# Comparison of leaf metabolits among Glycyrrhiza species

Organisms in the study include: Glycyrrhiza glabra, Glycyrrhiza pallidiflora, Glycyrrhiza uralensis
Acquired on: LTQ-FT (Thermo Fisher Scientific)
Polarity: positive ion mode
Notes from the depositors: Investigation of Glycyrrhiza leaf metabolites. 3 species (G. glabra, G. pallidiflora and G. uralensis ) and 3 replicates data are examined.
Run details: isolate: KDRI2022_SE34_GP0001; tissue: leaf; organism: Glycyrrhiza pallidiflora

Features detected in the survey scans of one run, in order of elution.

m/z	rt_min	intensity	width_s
437.142	31.30	1.3e6	14
851.296	31.30	1.2e6	11
846.341	31.30	1.1e6	11
829.314	31.30	6.8e5	10
415.160	31.30	4.7e5	13
397.150	31.30	4.6e5	11
432.174	31.30	3.2e5	14
851.247	31.30	2.7e5	11
437.129	31.30	2.3e5	14
846.293	31.30	2.3e5	10
829.268	31.30	1.7e5	10
721.256	31.30	1.7e5	11
307.103	31.30	1.5e5	13
1265.447	31.30	1.2e5	10
641.210	31.32	2.4e5	11
851.278	31.32	2.0e5	11
846.324	31.32	2.0e5	10
829.297	31.32	1.8e5	10
437.137	31.35	1.3e5	14
235.181	31.42	1.2e5	45
378.035	31.58	2.0e5	71
614.245	31.63	1.7e5	9
466.106	31.63	1.4e5	11
619.200	31.65	1.3e5	9
466.106	31.75	3.7e5	6
595.166	31.80	3.0e6	14
617.148	31.80	4.8e5	16
1211.307	31.80	1.6e5	13
1189.325	31.80	1.2e5	10
465.103	31.82	1.6e6	16
595.143	31.82	6.1e5	11
1081.245	31.82	2.9e5	14
1059.263	31.82	1.7e5	11
297.583	31.82	1.1e5	10
487.085	31.85	3.2e5	28
465.088	31.85	2.3e5	16
595.178	31.85	2.3e5	14
951.182	31.85	1.1e5	16
235.181	31.94	1.3e5	44
235.181	32.10	1.1e5	6
523.348	32.19	1.4e5	11
810.416	32.26	1.3e5	66
695.219	32.33	1.1e5	9
614.140	32.41	2.0e5	16
235.181	32.41	1.3e5	22
376.038	32.43	2.3e5	39
596.160	32.46	1.9e5	13
449.108	32.46	1.2e5	13
595.166	32.48	5.6e6	14
297.583	32.48	2.5e5	11
297.577	32.48	2.3e5	13
297.581	32.48	1.5e5	11
595.143	32.50	1.1e6	14
1189.325	32.50	6.3e5	13
596.157	32.50	1.5e5	13
440.192	32.50	1.3e5	11
617.138	32.50	1.2e5	17
1211.308	32.53	3.4e5	14
617.123	32.53	1.3e5	19
617.148	32.55	8.0e5	19
376.038	32.62	2.5e5	77
235.181	32.62	1.4e5	18
417.173	32.71	2.0e5	7
525.364	32.73	1.3e5	10
410.181	32.76	5.1e5	13
393.155	32.76	3.9e5	13
417.173	32.76	3.9e5	9
802.330	32.76	1.7e5	9
807.285	32.76	1.1e5	11
412.218	32.78	3.3e5	13
804.366	32.78	1.5e5	9
377.181	32.78	1.5e5	13
811.359	32.78	1.3e5	9
395.191	32.78	1.1e5	9
625.167	32.84	3.1e5	14
625.177	32.86	2.5e6	13
625.150	32.86	4.2e5	13
312.581	32.86	1.4e5	10
312.589	32.86	1.2e5	16
647.159	32.89	3.0e5	16
551.103	32.92	4.3e5	11
378.035	32.92	1.9e5	81
543.242	32.97	1.4e5	11
235.180	32.97	1.2e5	27
810.416	33.10	1.2e5	78
589.192	33.12	1.3e5	11
519.208	33.26	1.5e5	11
536.234	33.26	1.2e5	9
235.181	33.26	1.1e5	7
436.218	33.29	2.2e5	12
441.173	33.29	2.0e5	11
449.108	33.44	8.8e5	11
471.090	33.44	4.8e5	13
449.094	33.44	1.6e5	11
919.192	33.44	1.6e5	8
235.181	33.47	1.2e5	45
481.168	33.66	1.2e5	11
388.160	33.68	1.5e5	12
393.116	33.70	1.1e5	10
751.264	33.75	1.5e5	8
746.309	33.77	1.2e5	10
376.038	33.85	2.5e5	11
373.222	33.87	3.7e5	11
395.204	33.87	2.0e5	8
700.245	33.92	2.5e5	11
705.201	33.92	1.9e5	11
521.166	33.92	1.2e5	9
963.278	33.98	1.2e5	8
449.108	34.07	2.9e6	10
471.090	34.07	7.3e5	12
449.095	34.07	5.5e5	11
919.192	34.07	4.9e5	11
914.236	34.07	1.6e5	8
287.055	34.07	1.4e5	8
919.136	34.07	1.2e5	8
224.551	34.07	1.1e5	10
378.035	34.09	2.2e5	124
235.180	34.09	1.4e5	26
287.055	34.11	1.4e5	12
371.131	34.16	3.3e5	10
366.176	34.18	2.8e5	10
479.119	34.18	2.0e5	8
533.129	34.21	3.6e5	9
459.148	34.21	1.3e5	21
585.122	34.30	2.4e5	8
563.140	34.33	2.3e6	8
281.570	34.33	1.1e5	8
479.119	34.37	4.4e5	9
501.101	34.37	1.2e5	11
235.181	34.52	1.2e5	5
684.251	34.62	3.9e5	11
667.224	34.62	3.4e5	11
689.206	34.62	3.4e5	9
577.156	34.62	3.0e5	10
1267.633	34.66	5.8e5	8
478.265	34.77	1.9e5	7
483.221	34.77	1.2e5	8
611.364	34.77	1.2e5	16
461.238	34.77	1.2e5	11
1023.336	34.82	1.1e5	8
655.188	34.86	1.2e5	5
376.038	34.89	2.7e5	55
235.181	34.89	1.3e5	59
585.158	34.89	1.1e5	8
563.176	34.91	9.9e5	8
563.168	34.91	1.4e5	7
563.154	34.91	1.3e5	8
535.109	34.96	9.0e5	8
557.091	34.96	1.4e5	8
1121.575	34.96	1.3e5	11
535.089	34.96	1.2e5	8
457.207	34.98	1.5e5	9
440.248	35.00	4.0e5	5
563.140	35.00	2.0e5	8
461.238	35.00	1.5e5	8
440.249	35.06	1.3e6	8
862.466	35.06	8.2e5	9
445.205	35.06	7.1e5	9
440.236	35.06	2.8e5	9
867.404	35.06	2.7e5	7
862.447	35.06	2.6e5	7
845.439	35.06	2.5e5	6
423.223	35.06	2.2e5	9
862.416	35.06	2.2e5	7
549.161	35.06	2.0e5	9
867.422	35.09	7.8e5	9
867.371	35.09	2.1e5	8
445.191	35.09	1.3e5	9
445.200	35.09	1.1e5	9
440.256	35.09	1.1e5	9
1007.341	35.13	2.0e5	11
1037.352	35.16	1.1e5	7
583.203	35.18	5.0e5	9
565.119	35.18	3.4e5	9
494.260	35.29	4.1e5	8
499.215	35.29	2.9e5	8
376.038	35.29	2.6e5	28
1057.487	35.29	1.2e5	6
970.487	35.29	1.1e5	6
459.223	35.37	9.9e5	10
481.205	35.37	3.6e5	9
459.209	35.37	2.0e5	10
584.234	35.37	1.9e5	7
459.217	35.37	1.4e5	10
476.249	35.37	1.2e5	7
589.190	35.37	1.2e5	7
440.249	35.39	1.7e5	9
532.239	35.41	1.5e5	7
563.176	35.41	1.2e5	9
487.215	35.51	2.0e5	8
482.260	35.51	1.7e5	8
593.187	35.51	1.3e5	8
527.116	35.54	2.3e5	13
577.119	35.54	1.3e5	6
527.247	35.54	1.2e5	7
522.291	35.54	1.2e5	6
610.285	35.54	1.2e5	113
524.108	35.54	1.2e5	10
795.146	35.54	1.1e5	13
1251.638	35.59	2.3e5	8
697.269	35.59	2.3e5	8
692.313	35.59	1.6e5	8
440.249	35.61	3.9e5	9
445.205	35.61	2.1e5	9
459.223	35.64	5.1e5	9
481.205	35.64	2.0e5	8
476.250	35.64	1.2e5	8
442.265	35.64	1.1e5	5
376.038	35.67	2.8e5	70
235.181	35.69	1.6e5	47
609.349	35.69	1.1e5	9
533.129	35.74	2.1e5	7
533.166	35.74	1.6e5	9
235.181	35.79	1.3e5	12
755.408	35.79	1.2e5	14
547.145	35.79	1.2e5	7
431.134	35.81	1.3e5	9
669.203	35.86	4.2e5	8
563.140	35.89	3.9e5	8
549.161	35.91	2.1e5	11
549.124	35.91	1.9e5	11
461.145	35.91	1.2e5	11
1105.581	35.95	5.3e5	11
464.249	35.95	1.8e5	9
491.119	35.95	1.6e5	11
1119.560	35.99	1.3e5	9
757.423	36.04	4.7e5	9
779.405	36.04	1.3e5	9
433.113	36.04	1.3e5	8
757.384	36.04	1.1e5	9
611.304	36.07	1.6e5	12
606.349	36.07	1.6e5	9
452.192	36.20	2.2e5	9
973.502	36.20	1.6e5	8
435.165	36.20	1.6e5	8
527.247	36.25	4.0e5	11
522.291	36.25	2.2e5	11
697.336	36.28	4.1e5	9
1393.663	36.28	3.7e5	9
487.254	36.28	2.1e5	11
505.265	36.28	1.4e5	11
755.407	36.33	2.0e5	12
959.524	36.33	1.7e5	10
1205.560	36.33	1.3e5	8
1249.623	36.38	1.1e5	10
579.171	36.41	4.1e5	10
589.322	36.41	1.2e5	10
841.423	36.45	1.5e6	10
823.413	36.45	4.8e5	10
841.405	36.45	4.0e5	10
841.376	36.45	3.6e5	10
863.405	36.45	1.6e5	10
823.396	36.45	1.6e5	10
823.368	36.45	1.2e5	10
557.200	36.50	5.0e5	10
552.244	36.50	4.9e5	10
378.035	36.50	2.5e5	31
235.181	36.50	1.4e5	25
571.312	36.57	1.5e5	9
606.349	36.57	1.2e5	17
561.124	36.59	1.1e6	10
1059.502	36.59	2.3e5	8
531.114	36.61	6.1e5	7
533.166	36.61	1.7e5	14
235.181	36.66	1.6e5	56
649.391	36.66	1.6e5	6
579.171	36.69	1.7e5	7
569.127	36.75	2.0e5	8
547.145	36.78	2.6e6	8
547.125	36.78	5.3e5	8
1093.285	36.78	1.4e5	7
273.567	36.78	1.2e5	7
1063.274	36.80	2.7e5	5
1033.263	36.82	3.3e5	7
376.038	36.82	2.7e5	9
539.116	36.82	2.0e5	8
517.134	36.84	2.2e6	9
517.117	36.84	4.8e5	8
639.193	36.89	1.2e5	9
595.370	36.89	1.1e5	9
611.304	36.91	2.2e5	9
606.349	36.91	1.3e5	9
376.038	36.93	2.3e5	8
521.166	36.97	3.6e5	11
538.192	36.97	3.6e5	11
543.148	36.97	1.8e5	10
1231.613	37.05	2.4e5	11
616.309	37.05	1.5e5	11
423.163	37.08	1.1e5	8
615.336	37.11	1.5e5	9
593.354	37.11	1.3e5	8
610.380	37.11	1.1e5	5
842.455	37.23	2.3e5	10
847.410	37.23	1.6e5	13
807.418	37.23	1.5e5	12
451.321	37.27	2.3e5	9
235.181	37.27	1.4e5	8
547.145	37.32	3.7e5	8
1232.115	37.42	4.2e5	11
376.038	37.42	2.3e5	31
1231.613	37.47	1.2e6	14
616.309	37.47	5.3e5	14
1231.512	37.47	1.6e5	14
595.369	37.57	5.8e5	13
617.351	37.57	2.0e5	13
661.359	37.62	2.5e5	10
235.180	37.65	1.5e5	34
1317.612	37.68	1.2e5	12
659.310	37.68	1.2e5	9
611.304	37.73	1.7e5	10
525.733	37.73	1.1e5	13
971.487	37.77	1.9e6	13
971.424	37.77	5.2e5	13
971.463	37.77	3.7e5	13
993.469	37.77	2.1e5	13
485.727	37.77	1.1e5	13
593.354	37.82	2.2e5	11
610.380	37.82	2.0e5	13
615.336	37.82	1.9e5	11
823.413	37.94	1.4e5	10
589.322	38.01	1.8e5	8
235.180	38.01	1.5e5	32
611.304	38.01	1.3e5	8
1085.555	38.12	5.3e5	9
543.280	38.12	1.2e5	9
533.129	38.24	3.4e5	10
376.038	38.24	2.6e5	58
825.429	38.27	2.3e6	11
847.410	38.27	4.4e5	11
235.181	38.27	1.7e5	48
825.383	38.30	8.2e5	11
825.412	38.30	5.9e5	11
412.702	38.30	1.8e5	9
941.476	38.33	1.8e5	9
315.086	38.42	2.5e5	7
536.250	38.45	2.5e5	13
973.502	38.45	2.1e5	13
971.486	38.45	1.3e5	11
533.166	38.48	5.7e5	9
541.205	38.50	1.5e5	14
357.170	38.50	1.2e5	14
533.129	38.52	1.2e6	9
550.156	38.52	3.2e5	9
555.111	38.52	3.1e5	9
420.223	38.59	2.2e5	10
680.292	38.59	1.6e5	10
425.178	38.59	1.1e5	9
609.281	38.69	3.3e5	471
795.418	38.74	1.6e5	9
1085.555	38.77	3.0e5	13
622.250	38.81	6.1e5	10
627.206	38.81	2.7e5	10
1087.570	38.81	2.4e5	20
605.224	38.81	1.6e5	10
726.392	38.81	1.5e5	10
731.347	38.81	1.1e5	10
827.444	39.04	7.2e5	10
827.398	39.04	1.7e5	10
827.428	39.04	1.5e5	11
849.426	39.04	1.4e5	11
517.171	39.09	2.0e5	11
235.181	39.21	1.5e5	6
271.097	39.32	1.3e5	8
373.165	39.41	1.1e5	8
395.147	39.44	2.1e5	8
376.038	39.46	2.1e5	11
1051.549	39.49	3.6e5	11
1086.586	39.49	2.0e5	12
923.501	39.49	1.9e5	12
743.438	39.49	1.3e5	11
941.512	39.62	2.8e5	10
1045.560	39.66	6.0e5	18
1045.488	39.66	1.2e5	18
1067.542	39.66	1.2e5	18
939.497	39.80	4.5e5	10
921.486	39.80	1.4e5	10
663.375	39.92	3.2e5	10
943.469	39.97	3.9e5	19
943.507	39.97	3.0e5	19
965.511	39.97	2.8e5	21
675.267	39.97	1.6e5	14
235.181	39.97	1.6e5	84
943.556	39.97	1.1e5	19
943.528	40.06	1.4e6	21
317.066	40.10	1.1e5	14
509.236	40.15	1.6e5	11
504.281	40.15	1.5e5	11
810.918	40.15	1.4e5	175
1045.559	40.19	1.3e5	18
553.299	40.27	1.4e5	9
513.306	40.27	1.2e5	9
387.108	40.34	1.4e5	8
810.416	40.46	1.6e5	263
235.181	40.46	1.4e5	37
235.181	40.53	1.1e5	6
564.338	40.69	2.5e5	12
569.294	40.69	2.3e5	9
899.502	40.69	2.2e5	12
905.491	40.69	1.7e5	9
1123.679	40.72	1.7e5	293
